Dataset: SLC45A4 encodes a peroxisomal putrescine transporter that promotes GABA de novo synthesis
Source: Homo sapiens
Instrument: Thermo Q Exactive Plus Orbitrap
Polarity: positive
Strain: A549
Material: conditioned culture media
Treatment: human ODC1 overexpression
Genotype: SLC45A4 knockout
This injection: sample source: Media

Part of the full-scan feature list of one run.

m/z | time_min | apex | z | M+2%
165.076 | 7.00 | 4.8e4 | - | -
188.092 | 7.00 | 3.7e4 | - | -
430.265 | 7.00 | 4.2e4 | - | -
229.987 | 7.00 | 4.2e4 | - | -
168.063 | 7.00 | 4.1e4 | - | -
205.068 | 7.00 | 3.9e4 | - | -
406.280 | 7.01 | 6.8e4 | - | -
155.964 | 7.02 | 4.8e4 | - | -
130.061 | 7.03 | 1.1e5 | - | -
128.071 | 7.03 | 4.3e4 | - | -
203.092 | 7.04 | 3.7e4 | - | -
149.060 | 7.05 | 1.8e5 | - | -
160.097 | 7.05 | 5.1e4 | - | -
88.040 | 7.05 | 4.4e4 | - | -
198.074 | 7.05 | 3.9e4 | - | -
180.049 | 7.06 | 5.5e4 | - | -
650.396 | 7.06 | 4.2e4 | - | -
155.076 | 7.06 | 3.7e4 | - | -
241.116 | 7.07 | 3.8e4 | - | -
206.129 | 7.08 | 4.0e4 | - | -
84.056 | 7.11 | 3.7e4 | - | -
207.018 | 7.13 | 4.9e4 | - | -
197.968 | 7.16 | 4.3e4 | - | -
347.094 | 7.16 | 1.4e5 | - | -
234.170 | 7.16 | 1.1e5 | - | -
369.076 | 7.16 | 6.7e4 | - | -
123.081 | 7.16 | 3.8e4 | - | -
249.050 | 7.17 | 1.1e5 | - | -
168.946 | 7.17 | 3.7e4 | - | -
76.040 | 7.18 | 7.2e4 | - | -
391.058 | 7.18 | 4.3e4 | - | -
178.986 | 7.18 | 4.2e4 | - | -
284.134 | 7.19 | 4.0e4 | - | -
232.023 | 7.21 | 6.1e4 | - | -
158.067 | 7.21 | 3.9e4 | - | -
269.016 | 7.21 | 1.3e5 | - | -
278.131 | 7.21 | 3.8e4 | - | -
650.396 | 7.21 | 3.8e4 | - | -
415.278 | 7.23 | 3.9e4 | - | -
214.983 | 7.24 | 4.2e4 | - | -
226.034 | 7.25 | 4.5e4 | - | -
123.085 | 7.26 | 3.7e4 | - | -
301.056 | 7.27 | 3.8e4 | - | -
402.117 | 7.28 | 3.8e4 | - | -
222.062 | 7.29 | 4.0e4 | - | -
208.935 | 7.31 | 5.6e4 | - | -
138.030 | 7.31 | 3.7e4 | - | -
360.150 | 7.32 | 1.8e5 | - | -
249.073 | 7.32 | 3.8e4 | - | -
437.291 | 7.33 | 3.8e4 | - | -
245.136 | 7.33 | 3.7e4 | - | -
247.034 | 7.34 | 8.7e4 | - | -
213.160 | 7.38 | 4.0e4 | - | -
230.140 | 7.43 | 4.2e4 | - | -
389.258 | 7.43 | 3.7e4 | - | -
474.291 | 7.44 | 4.5e4 | - | -
326.217 | 7.44 | 3.9e4 | - | -
104.071 | 7.45 | 1.8e5 | - | -
192.138 | 7.45 | 3.7e4 | - | -
259.105 | 7.45 | 3.8e4 | - | -
147.134 | 7.46 | 1.5e5 | - | -
181.134 | 7.46 | 3.8e4 | - | -
108.084 | 7.47 | 5.5e4 | - | -
628.383 | 7.47 | 5.8e4 | - | -
225.196 | 7.47 | 3.9e4 | - | -
393.265 | 7.48 | 5.0e4 | - | -
279.074 | 7.48 | 3.9e4 | - | -
184.133 | 7.48 | 4.0e4 | - | -
147.019 | 7.49 | 1.6e5 | - | -
130.003 | 7.49 | 5.7e4 | - | -
460.276 | 7.49 | 3.9e4 | - | -
273.043 | 7.49 | 5.1e4 | - | -
227.089 | 7.49 | 4.4e4 | - | -
188.035 | 7.50 | 1.0e5 | - | -
110.109 | 7.50 | 7.9e4 | - | -
459.017 | 7.51 | 8.8e4 | - | -
131.047 | 7.51 | 8.3e4 | - | -
335.181 | 7.51 | 5.8e4 | - | -
263.017 | 7.51 | 4.7e4 | - | -
154.102 | 7.51 | 4.5e4 | - | -
181.139 | 7.51 | 4.0e4 | - | -
102.075 | 7.51 | 8.4e4 | - | -
393.103 | 7.51 | 5.0e4 | - | -
156.102 | 7.51 | 4.7e4 | - | -
276.018 | 7.51 | 4.4e4 | - | -
342.212 | 7.51 | 4.3e4 | - | -
205.147 | 7.51 | 4.3e4 | - | -
162.113 | 7.51 | 4.2e4 | - | -
293.146 | 7.51 | 3.9e4 | - | -
354.264 | 7.51 | 3.8e4 | - | -
138.066 | 7.51 | 3.8e4 | - | -
318.264 | 7.51 | 3.8e4 | - | -
139.050 | 7.52 | 1.2e5 | - | -
140.057 | 7.52 | 5.5e4 | - | -
310.222 | 7.52 | 5.4e4 | - | -
527.143 | 7.52 | 4.8e4 | - | -
129.066 | 7.52 | 4.7e4 | - | -
159.113 | 7.52 | 4.6e4 | - | -
322.213 | 7.52 | 4.6e4 | - | -
540.330 | 7.52 | 4.3e4 | - | -
213.022 | 7.52 | 4.3e4 | - | -
268.176 | 7.52 | 4.2e4 | - | -
249.073 | 7.52 | 4.2e4 | - | -
394.353 | 7.52 | 3.9e4 | - | -
135.102 | 7.52 | 3.8e4 | - | -
252.095 | 7.53 | 7.8e4 | - | -
209.173 | 7.53 | 4.1e4 | - | -
680.443 | 7.53 | 3.7e4 | - | -
146.118 | 7.53 | 1.2e5 | - | -
224.186 | 7.53 | 4.9e4 | - | -
119.086 | 7.53 | 4.8e4 | - | -
354.113 | 7.54 | 8.7e4 | - | -
371.047 | 7.54 | 6.6e4 | - | -
170.056 | 7.54 | 5.3e4 | - | -
349.065 | 7.54 | 4.2e4 | - | -
198.149 | 7.54 | 3.8e4 | - | -
288.290 | 7.54 | 1.7e5 | - | -
437.035 | 7.54 | 1.1e5 | - | -
315.128 | 7.54 | 8.8e4 | - | -
252.171 | 7.54 | 7.1e4 | - | -
505.161 | 7.54 | 5.5e4 | - | -
650.396 | 7.54 | 5.2e4 | - | -
322.186 | 7.54 | 4.0e4 | - | -
264.253 | 7.54 | 3.7e4 | - | -
290.966 | 7.55 | 1.8e5 | - | -
205.130 | 7.55 | 1.1e5 | - | -
192.044 | 7.55 | 8.4e4 | - | -
132.054 | 7.56 | 1.3e5 | - | -
253.044 | 7.56 | 9.2e4 | - | -
207.014 | 7.56 | 7.4e4 | - | -
378.092 | 7.56 | 6.2e4 | - | -
380.255 | 7.56 | 5.6e4 | - | -
116.082 | 7.56 | 4.8e4 | - | -
379.032 | 7.56 | 4.5e4 | - | -
350.327 | 7.56 | 4.3e4 | - | -
227.139 | 7.56 | 4.1e4 | - | -
131.056 | 7.56 | 5.2e4 | - | -
376.095 | 7.56 | 3.9e4 | - | -
399.178 | 7.57 | 6.9e4 | - | -
128.071 | 7.57 | 4.1e4 | - | -
401.207 | 7.58 | 1.2e5 | - | -
331.092 | 7.58 | 4.7e4 | - | -
326.217 | 7.58 | 4.0e4 | - | -
213.153 | 7.58 | 3.8e4 | - | -
188.092 | 7.58 | 3.8e4 | - | -
305.158 | 7.58 | 3.7e4 | - | -
208.118 | 7.59 | 4.2e4 | - | -
273.167 | 7.59 | 3.9e4 | - | -
198.185 | 7.59 | 3.8e4 | - | -
179.118 | 7.59 | 4.6e4 | - | -
226.165 | 7.59 | 3.9e4 | - | -
264.144 | 7.59 | 3.8e4 | - | -
147.134 | 7.60 | 1.3e5 | - | -
350.045 | 7.60 | 5.5e4 | - | -
182.032 | 7.61 | 4.4e4 | - | -
282.119 | 7.61 | 4.0e4 | - | -
330.958 | 7.61 | 5.6e4 | - | -
130.098 | 7.67 | 4.3e4 | - | -
230.140 | 7.67 | 4.4e4 | - | -
150.014 | 7.71 | 6.1e4 | - | -
147.020 | 7.71 | 5.8e4 | - | -
225.148 | 7.75 | 4.3e4 | - | -
168.077 | 7.75 | 4.8e4 | - | -
650.396 | 7.77 | 3.8e4 | - | -
126.092 | 7.78 | 3.7e4 | - | -
160.133 | 7.81 | 4.8e4 | - | -
217.107 | 7.83 | 9.3e4 | - | -
116.035 | 7.84 | 8.0e4 | - | -
276.950 | 7.84 | 4.7e4 | - | -
205.147 | 7.85 | 3.7e4 | - | -
289.293 | 7.87 | 3.7e4 | - | -
230.989 | 7.91 | 1.1e5 | - | -
233.005 | 7.92 | 3.8e4 | - | -
385.090 | 7.95 | 7.1e4 | - | -
280.092 | 7.96 | 5.3e4 | - | -
163.983 | 7.96 | 5.1e4 | - | -
258.110 | 7.99 | 1.9e5 | 1 | -
225.052 | 8.00 | 1.4e5 | - | -
389.258 | 8.02 | 3.9e4 | - | -
296.100 | 8.05 | 6.7e4 | - | -
350.327 | 8.06 | 3.8e4 | - | -
259.105 | 8.07 | 3.8e4 | - | -
227.068 | 8.08 | 1.2e5 | - | -
217.107 | 8.08 | 9.0e4 | - | -
264.060 | 8.08 | 6.8e4 | - | -
269.016 | 8.08 | 1.4e5 | - | -
262.113 | 8.08 | 3.9e4 | - | -
242.100 | 8.08 | 3.9e4 | - | -
244.094 | 8.09 | 1.5e5 | - | -
249.050 | 8.09 | 1.1e5 | - | -
274.274 | 8.09 | 6.4e4 | - | -
204.106 | 8.09 | 4.0e4 | - | -
182.123 | 8.11 | 1.1e5 | - | -
254.005 | 8.12 | 1.6e5 | - | -
301.056 | 8.12 | 3.8e4 | - | -
208.935 | 8.16 | 3.8e4 | - | -
237.196 | 8.21 | 7.9e4 | - | -
338.108 | 8.22 | 4.7e4 | - | -
197.968 | 8.23 | 5.8e4 | - | -
232.023 | 8.23 | 5.6e4 | - | -
166.098 | 8.27 | 5.1e4 | - | -
205.147 | 8.28 | 3.9e4 | - | -
268.176 | 8.28 | 3.8e4 | - | -
584.858 | 8.30 | 4.3e4 | - | -
606.871 | 8.33 | 4.2e4 | - | -
138.030 | 8.33 | 4.5e4 | - | -
628.383 | 8.34 | 6.4e4 | - | -
481.317 | 8.34 | 4.7e4 | - | -
323.197 | 8.35 | 3.8e4 | - | -
185.165 | 8.35 | 4.2e4 | - | -
672.409 | 8.36 | 4.0e4 | - | -
540.330 | 8.36 | 6.6e4 | 2 | -
650.396 | 8.36 | 6.1e4 | 2 | -
562.343 | 8.37 | 7.6e4 | 2 | -
205.033 | 8.37 | 6.4e4 | - | -
474.291 | 8.37 | 6.2e4 | - | -
606.370 | 8.38 | 7.5e4 | - | -
220.044 | 8.38 | 5.8e4 | - | -
177.038 | 8.38 | 8.5e4 | - | -
628.884 | 8.38 | 3.8e4 | - | -
496.304 | 8.39 | 4.9e4 | - | -
224.128 | 8.40 | 1.8e5 | - | -
297.057 | 8.42 | 1.7e5 | - | -
319.039 | 8.44 | 7.6e4 | - | -
584.357 | 8.45 | 6.6e4 | - | -
342.212 | 8.45 | 4.3e4 | - | -
322.213 | 8.45 | 4.3e4 | - | -
318.264 | 8.45 | 4.1e4 | - | -
76.076 | 8.45 | 3.9e4 | - | -
309.217 | 8.46 | 4.5e4 | - | -
198.149 | 8.47 | 3.9e4 | - | -
228.983 | 8.47 | 4.9e4 | - | -
241.116 | 8.48 | 4.6e4 | - | -
451.288 | 8.50 | 4.5e4 | - | -
119.086 | 8.50 | 4.3e4 | - | -
197.128 | 8.50 | 3.8e4 | - | -
446.260 | 8.53 | 3.8e4 | - | -
186.995 | 8.54 | 6.6e4 | - | -
173.129 | 8.55 | 4.8e4 | - | -
144.928 | 8.58 | 7.6e4 | - | -
166.052 | 8.59 | 4.2e4 | - | -
142.948 | 8.59 | 4.2e4 | - | -
222.005 | 8.62 | 1.3e5 | - | -
406.280 | 8.63 | 4.1e4 | - | -
139.012 | 8.63 | 4.2e4 | - | -
280.954 | 8.64 | 5.4e4 | - | -
354.264 | 8.64 | 3.8e4 | - | -
197.128 | 8.64 | 3.7e4 | - | -
119.086 | 8.65 | 4.5e4 | - | -
268.176 | 8.65 | 3.9e4 | - | -
167.049 | 8.66 | 5.9e4 | - | -
206.129 | 8.66 | 4.5e4 | - | -
183.113 | 8.66 | 3.7e4 | - | -
180.978 | 8.67 | 5.1e4 | - | -
168.946 | 8.67 | 4.1e4 | - | -
172.133 | 8.67 | 3.7e4 | - | -
217.106 | 8.69 | 1.0e5 | - | -
205.143 | 8.69 | 4.1e4 | - | -
146.165 | 8.69 | 1.5e5 | - | -
76.076 | 8.70 | 4.3e4 | - | -
206.078 | 8.70 | 3.7e4 | - | -
134.118 | 8.70 | 4.8e4 | - | -
100.051 | 8.74 | 5.8e4 | - | -
209.129 | 8.74 | 3.7e4 | - | -
111.017 | 8.75 | 7.2e4 | - | -
230.175 | 8.75 | 3.8e4 | - | -
265.177 | 8.76 | 9.5e4 | - | -
157.080 | 8.76 | 9.2e4 | - | -
153.077 | 8.76 | 5.2e4 | - | -
193.028 | 8.76 | 5.1e4 | - | -
275.110 | 8.76 | 4.1e4 | - | -
214.144 | 8.76 | 3.9e4 | - | -
110.072 | 8.76 | 1.6e5 | - | -
87.067 | 8.76 | 8.6e4 | - | -
171.076 | 8.76 | 8.0e4 | - | -
268.010 | 8.76 | 4.3e4 | - | -
127.123 | 8.77 | 4.4e4 | - | -
131.056 | 8.77 | 3.8e4 | - | -
291.950 | 8.77 | 1.3e5 | - | -
383.041 | 8.77 | 1.0e5 | - | -
178.022 | 8.77 | 6.8e4 | - | -
117.066 | 8.77 | 6.4e4 | - | -
207.998 | 8.77 | 6.3e4 | - | -
180.049 | 8.77 | 5.8e4 | - | -
339.078 | 8.77 | 5.6e4 | - | -
379.076 | 8.77 | 5.0e4 | - | -
460.276 | 8.77 | 4.8e4 | - | -
167.118 | 8.77 | 4.7e4 | - | -
181.139 | 8.77 | 4.6e4 | - | -
163.983 | 8.77 | 4.1e4 | - | -
94.066 | 8.77 | 4.0e4 | - | -
481.317 | 8.77 | 3.9e4 | - | -
268.176 | 8.77 | 3.7e4 | - | -
361.059 | 8.78 | 1.9e5 | - | -
182.067 | 8.78 | 1.0e5 | - | -
170.042 | 8.78 | 6.2e4 | - | -
333.061 | 8.78 | 5.8e4 | - | -
169.058 | 8.78 | 4.7e4 | - | -
224.018 | 8.78 | 4.4e4 | - | -
460.985 | 8.78 | 4.1e4 | - | -
207.123 | 8.78 | 3.9e4 | - | -
217.107 | 8.79 | 9.4e4 | - | -
108.056 | 8.79 | 5.1e4 | - | -
158.067 | 8.79 | 4.8e4 | - | -
355.042 | 8.79 | 4.5e4 | - | -
564.360 | 8.79 | 4.2e4 | - | -
150.113 | 8.79 | 4.1e4 | - | -
313.931 | 8.79 | 1.1e5 | - | -
140.057 | 8.79 | 6.9e4 | - | -
178.059 | 8.79 | 6.3e4 | - | -
227.034 | 8.79 | 5.1e4 | - | -
119.086 | 8.79 | 4.4e4 | - | -
113.054 | 8.79 | 3.7e4 | - | -
394.087 | 8.80 | 4.3e4 | - | -
214.006 | 8.80 | 1.8e5 | - | -
209.078 | 8.81 | 6.0e4 | - | -
159.113 | 8.81 | 4.3e4 | - | -
217.106 | 8.81 | 1.1e5 | - | -
119.086 | 8.82 | 4.0e4 | - | -
230.140 | 8.83 | 4.0e4 | - | -
213.160 | 8.86 | 3.7e4 | - | -
217.106 | 8.86 | 9.8e4 | - | -
203.934 | 8.86 | 8.0e4 | - | -
206.129 | 8.86 | 4.1e4 | - | -
226.165 | 8.87 | 4.1e4 | - | -
89.048 | 8.87 | 4.1e4 | - | -
82.053 | 8.87 | 3.9e4 | - | -
184.046 | 8.88 | 4.2e4 | - | -
650.396 | 8.88 | 4.1e4 | - | -
446.260 | 8.88 | 4.1e4 | - | -
119.086 | 8.89 | 4.2e4 | - | -
628.383 | 8.89 | 4.2e4 | - | -
217.107 | 8.90 | 1.1e5 | - | -
199.991 | 8.96 | 4.4e4 | - | -
178.009 | 8.97 | 1.6e5 | - | -
119.086 | 8.98 | 4.0e4 | - | -
119.086 | 9.00 | 4.7e4 | - | -
178.881 | 9.01 | 4.1e4 | - | -
153.103 | 9.03 | 4.1e4 | - | -
481.317 | 9.05 | 3.9e4 | - | -
355.012 | 9.07 | 4.2e4 | - | -
650.396 | 9.07 | 3.8e4 | - | -
317.209 | 9.07 | 4.6e4 | - | -
119.086 | 9.09 | 4.3e4 | - | -
262.982 | 9.10 | 8.2e4 | - | -
182.032 | 9.11 | 6.6e4 | - | -
184.889 | 9.12 | 8.0e4 | - | -
116.090 | 9.12 | 5.6e4 | - | -
93.022 | 9.12 | 3.9e4 | - | -
96.056 | 9.13 | 5.6e4 | - | -
119.086 | 9.13 | 3.9e4 | - | -
163.907 | 9.13 | 3.9e4 | - | -
241.050 | 9.14 | 1.3e5 | - | -
225.072 | 9.14 | 5.2e4 | - | -
205.107 | 9.14 | 4.1e4 | - | -
180.978 | 9.15 | 5.1e4 | - | -
168.946 | 9.18 | 3.8e4 | - | -
280.954 | 9.22 | 5.5e4 | - | -
120.102 | 9.23 | 4.0e4 | - | -
139.012 | 9.24 | 4.3e4 | - | -
158.097 | 9.24 | 3.9e4 | - | -
200.237 | 9.27 | 3.8e4 | - | -
564.360 | 9.32 | 4.1e4 | - | -
189.073 | 9.33 | 1.8e5 | - | -
123.085 | 9.33 | 6.0e4 | - | -
386.239 | 9.33 | 4.3e4 | - | -
180.095 | 9.34 | 4.7e4 | - | -
140.057 | 9.36 | 4.2e4 | - | -
228.983 | 9.38 | 3.9e4 | - | -
481.317 | 9.38 | 3.9e4 | - | -
584.357 | 9.38 | 3.8e4 | - | -
142.948 | 9.38 | 4.8e4 | - | -
342.176 | 9.39 | 4.4e4 | - | -
317.209 | 9.39 | 3.7e4 | - | -
160.097 | 9.41 | 4.8e4 | - | -
114.067 | 9.41 | 4.0e4 | - | -
84.056 | 9.42 | 4.1e4 | - | -
178.072 | 9.42 | 3.8e4 | - | -
262.113 | 9.43 | 3.8e4 | - | -
271.079 | 9.44 | 4.8e4 | - | -
143.082 | 9.44 | 4.6e4 | - | -
244.264 | 9.44 | 4.5e4 | - | -
282.118 | 9.44 | 4.4e4 | - | -
163.983 | 9.44 | 3.8e4 | - | -
226.034 | 9.44 | 6.0e4 | - | -
284.134 | 9.44 | 4.7e4 | - | -
259.115 | 9.44 | 4.1e4 | - | -
204.123 | 9.46 | 3.7e4 | - | -
155.076 | 9.46 | 3.7e4 | - | -
366.139 | 9.47 | 4.7e4 | - | -
258.103 | 9.47 | 3.7e4 | - | -
327.141 | 9.48 | 1.4e5 | - | -
385.210 | 9.48 | 4.6e4 | - | -
181.134 | 9.48 | 4.5e4 | - | -
298.053 | 9.49 | 1.6e5 | - | -
320.035 | 9.49 | 8.5e4 | - | -
206.129 | 9.49 | 4.5e4 | - | -
650.396 | 9.49 | 4.4e4 | - | -
225.196 | 9.49 | 3.9e4 | - | -
323.197 | 9.49 | 3.8e4 | - | -
